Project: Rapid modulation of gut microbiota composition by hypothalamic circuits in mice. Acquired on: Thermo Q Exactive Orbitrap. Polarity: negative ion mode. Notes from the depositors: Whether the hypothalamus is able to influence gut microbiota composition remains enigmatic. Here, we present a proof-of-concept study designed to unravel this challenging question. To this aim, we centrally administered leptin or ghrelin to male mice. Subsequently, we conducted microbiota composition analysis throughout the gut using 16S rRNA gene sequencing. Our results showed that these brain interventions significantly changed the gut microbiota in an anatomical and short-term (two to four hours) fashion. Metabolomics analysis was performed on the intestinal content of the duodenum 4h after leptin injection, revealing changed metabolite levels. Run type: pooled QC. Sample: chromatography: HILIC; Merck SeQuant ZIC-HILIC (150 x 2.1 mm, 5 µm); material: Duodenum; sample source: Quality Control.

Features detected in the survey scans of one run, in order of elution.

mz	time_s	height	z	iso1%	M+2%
248.051	972	2.1e5	-	-	-
340.125	972	2.0e5	-	-	-
331.114	972	1.8e5	-	-	-
162.071	972	1.7e5	-	-	-
212.021	972	1.2e5	-	-	-
190.039	972	1.1e5	-	-	-
199.051	972	9.4e4	-	-	-
155.060	972	9.4e4	-	-	-
253.987	972	8.1e4	-	-	-
137.037	972	7.8e4	-	-	-
290.037	972	7.6e4	-	-	-
162.078	972	7.5e4	-	-	-
88.005	972	6.8e4	-	-	-
221.032	972	6.4e4	-	-	-
299.048	972	5.4e4	-	-	-
130.063	972	4.8e4	-	-	-
262.998	972	4.4e4	-	-	-
103.005	972	3.6e4	-	-	-
217.992	975	4.9e4	-	-	-
248.077	975	3.0e4	-	-	-
158.047	978	3.3e4	-	-	-
666.163	978	2.9e4	-	-	-
107.995	981	9.0e4	-	-	-
243.010	981	3.1e4	-	-	-
68.996	984	4.1e5	-	-	-
88.041	988	5.3e4	-	-	-
154.059	988	5.1e4	-	-	-
219.110	991	4.2e5	-	-	-
241.092	991	3.8e5	-	-	-
90.980	991	2.8e5	-	-	-
131.084	991	1.9e5	-	-	-
229.118	991	1.8e5	-	-	-
148.045	991	1.8e5	-	-	-
236.100	991	1.7e5	-	-	-
251.100	991	1.6e5	-	-	-
273.020	991	1.6e5	-	-	-
309.079	991	1.2e5	-	-	-
533.104	991	1.1e5	-	-	-
258.082	991	1.0e5	-	-	-
91.018	991	9.0e4	-	-	-
